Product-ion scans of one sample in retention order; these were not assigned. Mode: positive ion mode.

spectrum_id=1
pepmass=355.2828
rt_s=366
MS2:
<133.0983, 2>
<185.0122, 2>
<230.1399, 2>
<245.2302, 2>
<355.2812, 100>
//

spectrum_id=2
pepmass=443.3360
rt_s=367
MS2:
<116.9733, 13>
<149.0951, 9>
<165.0907, 9>
<239.1783, 11>
<283.0963, 13>
<311.1292, 18>
<313.1432, 26>
<325.1151, 8>
<342.1122, 100>
<343.1173, 42>
<344.1150, 43>
<345.1284, 18>
<346.1219, 22>
<355.1213, 15>
<357.1388, 26>
<358.1367, 10>
<359.1457, 33>
<360.1279, 11>
<361.1379, 14>
<372.0895, 16>
<373.1312, 23>
<374.1057, 40>
<375.0968, 10>
<375.1487, 9>
<376.1085, 38>
<377.1596, 13>
<383.1330, 16>
<443.3358, 38>
//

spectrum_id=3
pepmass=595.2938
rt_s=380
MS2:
<294.0758, 6>
<296.0690, 4>
<447.2270, 5>
<448.2208, 7>
<449.2369, 6>
<450.2423, 6>
<451.2502, 9>
<453.2451, 6>
<463.2482, 11>
<465.2595, 13>
<466.2680, 6>
<467.2818, 23>
<468.2819, 11>
<469.2917, 5>
<470.2846, 6>
<510.3268, 8>
<511.2813, 8>
<512.3032, 4>
<513.2901, 7>
<531.2938, 5>
<533.2957, 5>
<535.2750, 24>
<536.2729, 8>
<541.2956, 5>
<570.3240, 8>
<580.2632, 5>
<581.2668, 4>
<595.2908, 100>
//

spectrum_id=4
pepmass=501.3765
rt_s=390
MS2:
<155.0107, 5>
<173.0199, 4>
<313.1812, 5>
<313.2749, 18>
<501.3761, 100>
//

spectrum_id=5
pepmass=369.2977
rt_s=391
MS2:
<368.4305, 3>
<369.2976, 100>
//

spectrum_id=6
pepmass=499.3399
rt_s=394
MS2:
<98.9844, 1>
<140.0685, 1>
<155.0121, 2>
<181.0859, 1>
<209.0761, 1>
<313.2730, 2>
<337.1980, 1>
<442.1819, 1>
<481.3254, 3>
<482.3390, 1>
<483.3461, 1>
<497.2439, 4>
<497.3273, 2>
<499.3396, 100>
//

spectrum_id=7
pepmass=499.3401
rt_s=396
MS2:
<98.9876, 4>
<140.0689, 10>
<155.0120, 12>
<292.1062, 4>
<313.2762, 9>
<314.2787, 8>
<441.1764, 5>
<454.4024, 4>
<497.2407, 28>
<497.3558, 8>
<499.3407, 100>
//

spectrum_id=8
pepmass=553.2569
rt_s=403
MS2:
<298.3457, 4>
<419.1896, 6>
<550.6304, 100>
<551.6321, 57>
<553.2540, 31>
//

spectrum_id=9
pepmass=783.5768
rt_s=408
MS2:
<283.2664, 4>
<337.2549, 4>
<355.2641, 100>
<356.2674, 27>
<357.2813, 27>
<358.2816, 6>
<373.2733, 8>
<711.5317, 4>
//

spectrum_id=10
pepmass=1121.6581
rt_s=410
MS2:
<483.3440, 4>
<485.3612, 100>
<486.3638, 32>
<487.3644, 4>
<637.3070, 5>
<659.2872, 18>
<660.2943, 7>
//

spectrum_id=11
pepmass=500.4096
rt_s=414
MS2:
<454.4034, 85>
<455.4080, 32>
<456.4111, 8>
<500.4091, 100>
//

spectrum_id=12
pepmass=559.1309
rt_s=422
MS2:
<164.0046, 6>
<184.8882, 7>
<301.2145, 6>
<357.0653, 5>
<557.2551, 34>
<557.3751, 9>
<557.4689, 8>
<559.1333, 100>
//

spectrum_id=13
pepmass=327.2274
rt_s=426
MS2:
<81.0704, 7>
<83.0857, 10>
<93.0699, 15>
<95.0857, 5>
<97.1007, 10>
<107.0844, 6>
<109.0999, 9>
<122.1081, 9>
<123.1156, 4>
<126.0995, 4>
<135.1187, 6>
<149.1325, 12>
<248.2449, 6>
<284.2960, 15>
<285.3001, 4>
<327.2276, 100>
//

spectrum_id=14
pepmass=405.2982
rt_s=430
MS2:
<125.0230, 8>
<321.2108, 17>
<322.2109, 3>
<339.2195, 20>
<340.2189, 6>
<347.1599, 3>
<360.3260, 6>
<403.3104, 5>
<405.2985, 100>
//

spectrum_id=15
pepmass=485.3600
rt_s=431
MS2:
<227.1044, 5>
<319.2607, 12>
<482.3367, 34>
<483.3429, 100>
<485.3594, 40>
//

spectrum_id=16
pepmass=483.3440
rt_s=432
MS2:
<95.0874, 2>
<140.0679, 4>
<152.9999, 2>
<165.0879, 2>
<184.8898, 2>
<186.0667, 12>
<187.0738, 13>
<203.0672, 5>
<221.0789, 4>
<227.1018, 2>
<319.2617, 46>
<320.2633, 9>
<467.3472, 4>
<480.3542, 2>
<480.4058, 2>
<481.2635, 3>
<481.3264, 10>
<481.3681, 13>
<483.3430, 100>
//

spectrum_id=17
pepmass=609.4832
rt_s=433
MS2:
<327.2273, 100>
<328.2304, 23>
<329.2352, 5>
<607.4032, 6>
//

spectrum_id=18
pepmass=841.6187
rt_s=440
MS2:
<321.2580, 9>
<322.2617, 5>
<339.2682, 29>
<340.2726, 7>
<357.2768, 39>
<358.2814, 8>
<431.3159, 100>
<432.3187, 29>
<433.3208, 5>
<787.5846, 8>
<788.5969, 6>
//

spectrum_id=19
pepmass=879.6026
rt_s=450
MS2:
<877.5968, 5>
<879.6051, 100>
//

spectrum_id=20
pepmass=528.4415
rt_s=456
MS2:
<142.9398, 14>
<165.0936, 5>
<458.4055, 6>
<468.3633, 4>
<482.4360, 48>
<483.4405, 16>
<484.4436, 6>
<526.4382, 4>
<528.4417, 100>
//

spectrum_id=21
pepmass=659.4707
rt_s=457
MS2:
<136.0667, 2>
<357.2786, 3>
<489.3368, 2>
<495.2603, 6>
<519.2590, 2>
<551.3356, 5>
<607.3959, 2>
<620.4355, 2>
<622.4476, 2>
<657.4456, 2>
<659.4715, 100>
//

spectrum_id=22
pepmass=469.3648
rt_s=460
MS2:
<107.0849, 1>
<160.0756, 6>
<165.0168, 1>
<186.0654, 16>
<187.0382, 5>
<187.0730, 6>
<204.0788, 2>
<209.0795, 2>
<223.0911, 1>
<225.0963, 1>
<305.2527, 2>
<305.2802, 9>
<306.2863, 1>
<361.1995, 1>
<429.1676, 2>
<467.3521, 2>
<469.3637, 100>
//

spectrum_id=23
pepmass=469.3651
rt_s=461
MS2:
<123.0431, 7>
<160.0752, 11>
<186.0660, 36>
<187.0367, 45>
<188.0357, 6>
<204.0749, 7>
<305.2781, 17>
<306.2831, 5>
<343.2118, 4>
<429.1886, 6>
<467.3462, 7>
<467.3898, 6>
<469.3620, 100>
//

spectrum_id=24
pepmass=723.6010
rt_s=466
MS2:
<551.3456, 3>
<685.4363, 66>
<686.4438, 21>
<687.4376, 3>
<721.3668, 3>
<721.4889, 3>
<723.6005, 100>
//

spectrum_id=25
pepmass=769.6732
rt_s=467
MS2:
<164.9852, 18>
<179.0014, 46>
<180.0034, 9>
<180.9786, 23>
<194.9956, 21>
<196.0006, 5>
<196.9739, 8>
<197.0124, 23>
<210.9915, 13>
<213.0083, 15>
<214.0065, 5>
<214.9876, 9>
<229.0042, 20>
<247.0098, 12>
<249.0829, 6>
<261.1889, 4>
<267.0875, 6>
<268.0904, 6>
<285.0806, 5>
<297.1010, 8>
<355.2840, 5>
<357.2076, 4>
<357.2789, 64>
<358.2782, 8>
<359.2861, 7>
<417.2682, 5>
<435.2811, 7>
<769.6747, 100>
//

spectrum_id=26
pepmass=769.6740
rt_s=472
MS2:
<164.9872, 10>
<179.0006, 45>
<179.9981, 5>
<180.9837, 10>
<194.9965, 14>
<196.9808, 8>
<197.0127, 11>
<198.0130, 4>
<198.9739, 4>
<198.9932, 10>
<210.9906, 7>
<213.0042, 12>
<229.0013, 15>
<230.9941, 4>
<247.0136, 9>
<249.0788, 11>
<267.0905, 12>
<268.0959, 7>
<281.1080, 6>
<283.0885, 6>
<297.0997, 6>
<357.2773, 17>
<358.2804, 8>
<417.2683, 4>
<435.2842, 5>
<449.2920, 5>
<599.4609, 6>
<769.6708, 100>
//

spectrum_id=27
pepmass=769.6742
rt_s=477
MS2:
<164.9853, 12>
<179.0007, 32>
<180.9796, 13>
<181.9791, 4>
<194.9987, 22>
<195.9944, 7>
<196.9799, 6>
<197.0114, 18>
<198.9918, 9>
<210.9902, 11>
<213.0056, 15>
<214.9840, 7>
<229.0005, 18>
<230.0038, 4>
<247.0072, 5>
<249.0758, 4>
<267.0894, 8>
<268.0949, 5>
<281.1038, 5>
<355.2625, 10>
<357.2793, 13>
<362.3089, 5>
<435.2766, 13>
<436.2804, 11>
<460.2807, 4>
<598.4515, 5>
<733.4950, 4>
<769.6750, 100>
//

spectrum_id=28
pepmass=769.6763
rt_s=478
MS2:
<133.0999, 4>
<164.9855, 9>
<179.0011, 30>
<180.0018, 5>
<180.9819, 8>
<194.9955, 21>
<196.9762, 7>
<197.0115, 14>
<201.1656, 3>
<210.9923, 9>
<213.0050, 8>
<214.9880, 5>
<219.0335, 3>
<229.0011, 13>
<230.0017, 4>
<249.0782, 6>
<281.1099, 5>
<313.2731, 3>
<357.2758, 6>
<362.3107, 10>
<363.3078, 7>
<435.2732, 10>
<436.2892, 3>
<449.2960, 6>
<451.2728, 5>
<599.4528, 5>
<767.5890, 4>
<769.6736, 100>
//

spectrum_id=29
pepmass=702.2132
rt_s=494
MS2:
<149.0462, 11>
<207.0314, 7>
<223.0630, 47>
<224.0652, 11>
<225.0438, 15>
<227.0238, 6>
<267.0004, 22>
<281.0511, 22>
<282.0494, 7>
<285.0099, 25>
<286.0160, 6>
<287.0085, 6>
<297.0805, 12>
<299.0611, 38>
<300.0609, 9>
<341.0169, 22>
<342.0186, 9>
<355.0700, 100>
<356.0699, 46>
<357.0678, 29>
<359.0274, 27>
<360.0237, 8>
<371.1013, 23>
<372.1010, 11>
<429.0869, 18>
<430.0880, 7>
<445.1162, 7>
<699.5910, 7>
//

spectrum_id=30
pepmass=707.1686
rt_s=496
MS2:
<73.0466, 2>
<184.0707, 2>
<223.0636, 4>
<281.0507, 3>
<285.0125, 2>
<286.0097, 2>
<287.0066, 1>
<299.0663, 2>
<300.0632, 3>
<301.0554, 2>
<341.0216, 2>
<342.0199, 2>
<343.0156, 2>
<355.0688, 4>
<356.0664, 4>
<357.0675, 5>
<358.0724, 3>
<359.0283, 2>
<360.0258, 2>
<361.0266, 4>
<362.0229, 2>
<429.0909, 2>
<430.0911, 2>
<430.2916, 2>
<431.0822, 2>
<579.4414, 2>
<705.4957, 2>
<707.1674, 100>
//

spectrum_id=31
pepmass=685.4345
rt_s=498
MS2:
<121.1002, 7>
<155.0245, 5>
<160.0397, 6>
<196.0703, 6>
<197.0764, 7>
<223.0691, 6>
<264.2696, 18>
<265.2677, 7>
<299.0649, 7>
<319.2401, 5>
<341.0149, 5>
<343.0161, 5>
<355.0691, 16>
<359.0289, 6>
<371.1053, 8>
<594.4473, 6>
<623.4054, 7>
<624.3136, 5>
<624.3994, 6>
<647.4494, 6>
<682.5035, 8>
<682.5936, 7>
<683.4174, 6>
<683.5093, 14>
<683.5754, 5>
<685.4335, 100>
//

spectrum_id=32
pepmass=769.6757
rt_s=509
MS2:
<164.9844, 12>
<179.0000, 35>
<179.9998, 7>
<180.9802, 10>
<194.9956, 28>
<195.9973, 5>
<197.0113, 21>
<198.0124, 3>
<198.9889, 6>
<210.9922, 6>
<213.0065, 14>
<214.0089, 3>
<214.9855, 11>
<229.0013, 19>
<230.0021, 3>
<247.0111, 3>
<263.0984, 4>
<265.0749, 3>
<267.0912, 7>
<279.0899, 3>
<281.1068, 4>
<417.2681, 2>
<435.2737, 8>
<436.2719, 2>
<450.2946, 2>
<488.2271, 2>
<767.5733, 4>
<769.6739, 100>
//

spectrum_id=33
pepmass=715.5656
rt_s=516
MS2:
<121.1021, 6>
<135.1160, 7>
<149.1320, 14>
<163.1487, 12>
<177.1651, 7>
<181.1228, 5>
<189.1645, 6>
<195.1388, 11>
<205.1584, 5>
<209.1536, 5>
<215.1791, 5>
<217.1945, 5>
<235.1692, 5>
<247.1678, 6>
<249.1851, 10>
<263.2010, 9>
<309.2571, 7>
<310.2602, 9>
<323.2747, 5>
<339.2659, 6>
<341.2841, 5>
<355.2644, 8>
<356.2669, 6>
<357.2792, 100>
<358.2821, 28>
<359.2940, 61>
<360.2985, 17>
<715.5650, 9>
//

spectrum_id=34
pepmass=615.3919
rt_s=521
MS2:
<109.1025, 10>
<137.1292, 8>
<170.9952, 10>
<173.1318, 11>
<185.0088, 28>
<187.0035, 8>
<190.0109, 7>
<199.0280, 9>
<211.0279, 11>
<213.0174, 11>
<217.0368, 7>
<233.0774, 7>
<239.0554, 8>
<241.0587, 9>
<253.0739, 11>
<267.0904, 15>
<279.2318, 14>
<291.9364, 6>
<335.1527, 32>
<336.1569, 7>
<337.1673, 100>
<338.1701, 20>
<339.1573, 21>
<469.3289, 13>
<540.0067, 8>
<613.3724, 7>
<613.4654, 6>
<613.5184, 11>
//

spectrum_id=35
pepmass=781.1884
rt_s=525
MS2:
<149.0447, 3>
<223.0628, 5>
<224.0664, 3>
<266.9990, 3>
<281.0511, 5>
<282.0533, 2>
<283.0507, 3>
<285.0105, 3>
<286.0112, 3>
<299.0639, 6>
<300.0622, 3>
<301.0596, 2>
<341.0190, 4>
<355.0699, 9>
<356.0695, 8>
<357.0694, 11>
<358.0705, 3>
<359.0291, 5>
<360.0294, 3>
<361.0278, 2>
<371.0995, 3>
<372.1027, 3>
<373.0974, 4>
<430.0901, 3>
<431.0874, 4>
<432.0858, 2>
<625.4204, 3>
<781.1866, 100>
//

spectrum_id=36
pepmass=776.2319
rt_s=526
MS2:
<73.0469, 6>
<149.0451, 10>
<223.0632, 34>
<224.0637, 8>
<225.0419, 10>
<266.9994, 13>
<281.0525, 19>
<282.0536, 6>
<285.0108, 19>
<297.0814, 11>
<299.0617, 39>
<300.0645, 8>
<301.0602, 5>
<341.0204, 15>
<355.0707, 100>
<356.0706, 39>
<357.0669, 20>
<359.0281, 36>
<360.0290, 9>
<371.1019, 32>
<372.1035, 10>
<373.0992, 6>
<429.0875, 25>
<430.0915, 8>
<431.0876, 8>
<445.1208, 7>
<446.1200, 6>
<503.1037, 5>
//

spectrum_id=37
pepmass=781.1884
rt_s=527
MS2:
<147.0680, 3>
<223.0625, 6>
<224.0621, 4>
<225.0465, 4>
<281.0538, 7>
<285.0080, 3>
<287.0101, 3>
<299.0651, 5>
<300.0645, 5>
<301.0620, 5>
<341.0194, 4>
<355.0719, 15>
<356.0724, 11>
<357.0677, 14>
<358.0663, 4>
<360.0242, 3>
<361.0250, 3>
<371.1025, 3>
<372.1035, 5>
<373.1036, 5>
<374.0854, 3>
<417.0278, 3>
<430.0889, 3>
<431.0843, 4>
<625.4255, 3>
<779.5322, 3>
<779.5731, 4>
<781.1877, 100>
//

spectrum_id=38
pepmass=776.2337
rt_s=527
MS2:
<149.0455, 8>
<223.0632, 39>
<225.0448, 9>
<267.0011, 11>
<281.0516, 18>
<285.0087, 21>
<299.0615, 43>
<300.0669, 12>
<313.2765, 9>
<341.0185, 24>
<343.0118, 8>
<355.0696, 100>
<356.0715, 32>
<357.0717, 22>
<358.0693, 8>
<359.0269, 18>
<360.0273, 9>
<364.3215, 11>
<371.0996, 36>
<372.1048, 21>
<373.0931, 10>
<429.0915, 24>
<430.0905, 9>
<431.0860, 14>
<445.1219, 13>
<772.6754, 8>
<773.6719, 8>
<774.5772, 10>
//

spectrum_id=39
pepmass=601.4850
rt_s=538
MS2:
<131.0874, 4>
<164.9848, 25>
<179.0019, 65>
<180.0040, 13>
<180.9798, 13>
<182.9954, 8>
<194.9965, 36>
<195.9978, 8>
<197.0129, 26>
<198.9892, 11>
<210.9894, 9>
<213.0053, 18>
<214.0068, 5>
<214.9866, 6>
<229.0021, 32>
<230.0055, 8>
<247.0109, 5>
<249.0805, 14>
<264.2705, 6>
<267.0899, 12>
<268.0894, 6>
<281.1037, 13>
<283.0827, 6>
<319.2222, 12>
<321.2375, 23>
<435.2725, 5>
<599.4675, 10>
<601.4848, 100>
//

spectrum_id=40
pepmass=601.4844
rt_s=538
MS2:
<164.9843, 22>
<165.0953, 5>
<179.0006, 40>
<180.0038, 6>
<180.9809, 15>
<181.9791, 5>
<194.9966, 27>
<195.9963, 6>
<196.9750, 6>
<197.0110, 13>
<198.9906, 7>
<210.9897, 19>
<213.0085, 14>
<214.0064, 5>
<214.9822, 7>
<229.0008, 14>
<249.0822, 5>
<263.0954, 7>
<264.2706, 6>
<265.0806, 6>
<267.0868, 7>
<281.1035, 6>
<282.1094, 8>
<283.0908, 4>
<319.2296, 11>
<321.2401, 22>
<558.0253, 4>
<601.4827, 100>
//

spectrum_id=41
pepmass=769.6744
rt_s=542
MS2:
<164.9861, 7>
<165.9868, 2>
<179.0014, 28>
<179.9991, 4>
<180.9794, 9>
<194.9964, 26>
<195.9975, 2>
<196.9742, 4>
<197.0093, 7>
<198.0155, 3>
<198.9937, 5>
<210.9904, 6>
<213.0058, 10>
<214.9872, 5>
<215.0231, 2>
<229.0012, 10>
<230.0052, 2>
<249.0802, 5>
<263.0957, 3>
<267.0877, 5>
<281.1051, 2>
<283.0869, 2>
<417.2650, 2>
<435.2778, 7>
<436.2772, 3>
<449.2928, 3>
<605.4810, 2>
<769.6740, 100>
//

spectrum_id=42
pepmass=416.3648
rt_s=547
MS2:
<123.0803, 5>
<150.0673, 19>
<151.0752, 100>
<152.0800, 14>
<177.0908, 5>
<191.1066, 21>
<416.3645, 27>
//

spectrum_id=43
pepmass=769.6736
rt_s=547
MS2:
<164.9857, 11>
<179.0008, 40>
<180.0009, 7>
<180.9793, 12>
<181.9781, 4>
<194.9961, 22>
<195.9994, 4>
<196.9769, 4>
<197.0103, 13>
<198.9943, 5>
<210.9906, 8>
<213.0053, 18>
<214.0066, 3>
<214.9865, 4>
<229.0021, 15>
<230.0039, 4>
<247.0155, 6>
<263.0960, 7>
<265.0753, 3>
<267.0913, 5>
<281.1045, 6>
<417.2694, 6>
<431.2858, 4>
<435.2788, 9>
<436.2818, 4>
<449.2932, 5>
<450.2923, 3>
<769.6740, 100>
//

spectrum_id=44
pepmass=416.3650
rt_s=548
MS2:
<123.0800, 4>
<150.0678, 22>
<151.0753, 100>
<152.0802, 14>
<177.0911, 5>
<191.1069, 19>
<416.3650, 25>
//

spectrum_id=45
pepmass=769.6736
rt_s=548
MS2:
<164.9853, 13>
<179.0001, 31>
<180.9822, 9>
<194.9963, 27>
<195.9933, 3>
<196.9744, 8>
<197.0116, 18>
<198.9935, 5>
<210.9896, 8>
<213.0058, 11>
<214.0083, 3>
<214.9878, 5>
<229.0022, 10>
<230.0026, 3>
<231.0035, 4>
<247.0130, 4>
<249.0780, 3>
<263.0956, 4>
<265.0740, 3>
<267.0893, 5>
<281.1079, 8>
<283.0907, 3>
<417.2650, 4>
<435.2784, 7>
<436.2805, 4>
<437.2823, 3>
<449.2948, 3>
<769.6731, 100>
//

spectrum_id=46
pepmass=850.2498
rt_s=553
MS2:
<223.0633, 20>
<225.0440, 7>
<266.9998, 8>
<281.0521, 16>
<285.0104, 13>
<297.0827, 8>
<299.0625, 26>
<300.0639, 7>
<341.0186, 14>
<355.0702, 100>
<356.0699, 35>
<357.0683, 21>
<358.0695, 4>
<359.0298, 25>
<360.0302, 9>
<361.0276, 7>
<371.1012, 42>
<372.1004, 15>
<373.0992, 9>
<415.0410, 4>
<429.0905, 24>
<430.0883, 11>
<431.0867, 7>
<445.1194, 13>
<446.1212, 6>
//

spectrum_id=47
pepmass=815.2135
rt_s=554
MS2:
<147.0650, 16>
<149.0449, 27>
<167.0549, 14>
<207.0324, 6>
<221.0849, 25>
<222.0904, 5>
<225.0433, 19>
<239.0961, 24>
<240.0970, 5>
<241.0925, 7>
<266.9983, 13>
<281.0499, 34>
<282.0511, 10>
<285.0110, 23>
<299.0607, 41>
<300.0618, 12>
<326.9644, 5>
<341.0237, 9>
<344.9767, 7>
<355.0697, 100>
<356.0705, 33>
<357.0681, 24>
<359.0291, 23>
<360.0278, 9>
<415.0387, 15>
<429.0869, 9>
<430.0912, 5>
<770.6747, 6>
//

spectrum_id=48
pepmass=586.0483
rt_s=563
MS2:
<95.0834, 6>
<97.1003, 6>
<121.1000, 8>
<123.0412, 5>
<139.1146, 5>
<151.1463, 6>
<165.0885, 5>
<187.1472, 6>
<209.0885, 6>
<247.0351, 6>
<265.2524, 12>
<393.9613, 6>
<413.9707, 5>
<429.3789, 9>
<452.3573, 5>
<453.3619, 11>
<454.3715, 15>
<455.9879, 16>
<475.9905, 13>
<538.0098, 7>
<558.0165, 100>
<559.0176, 27>
<586.0499, 44>
//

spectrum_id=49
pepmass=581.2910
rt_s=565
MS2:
<165.0906, 4>
<171.9879, 5>
<186.0640, 5>
<250.2545, 5>
<282.2752, 5>
<310.3064, 4>
<452.3603, 100>
<453.3648, 30>
<454.3654, 6>
<558.0168, 17>
<578.6572, 18>
<579.3420, 5>
<579.4968, 4>
<579.6613, 7>
//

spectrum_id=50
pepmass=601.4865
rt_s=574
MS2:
<119.0868, 7>
<164.9854, 26>
<179.0017, 60>
<180.0006, 19>
<180.9802, 16>
<194.9970, 58>
<196.9767, 12>
<197.0107, 41>
<198.0076, 7>
<198.9897, 12>
<210.9909, 23>
<213.0055, 40>
<214.9850, 18>
<229.0012, 46>
<230.0015, 6>
<230.9955, 6>
<249.0800, 19>
<263.0894, 6>
<265.0772, 8>
<267.0891, 28>
<281.1028, 9>
<282.2785, 8>
<283.0806, 6>
<435.2776, 11>
<558.0198, 26>
<559.0181, 9>
<599.5433, 7>
<601.4852, 100>
//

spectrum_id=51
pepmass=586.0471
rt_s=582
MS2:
<81.0712, 6>
<83.0866, 6>
<240.2729, 6>
<252.2685, 18>
<253.2755, 9>
<270.2794, 23>
<271.2795, 5>
<272.2556, 6>
<280.2599, 4>
<280.3010, 6>
<281.2987, 5>
<298.3123, 10>
<332.9350, 4>
<393.9686, 6>
<413.9779, 5>
<455.9883, 14>
<475.9915, 21>
<506.4956, 8>
<524.4999, 30>
<525.5078, 11>
<548.5340, 6>
<558.0167, 100>
<559.0198, 11>
<566.4978, 10>
<566.5510, 17>
<567.5637, 7>
<583.3519, 4>
<586.0487, 46>
//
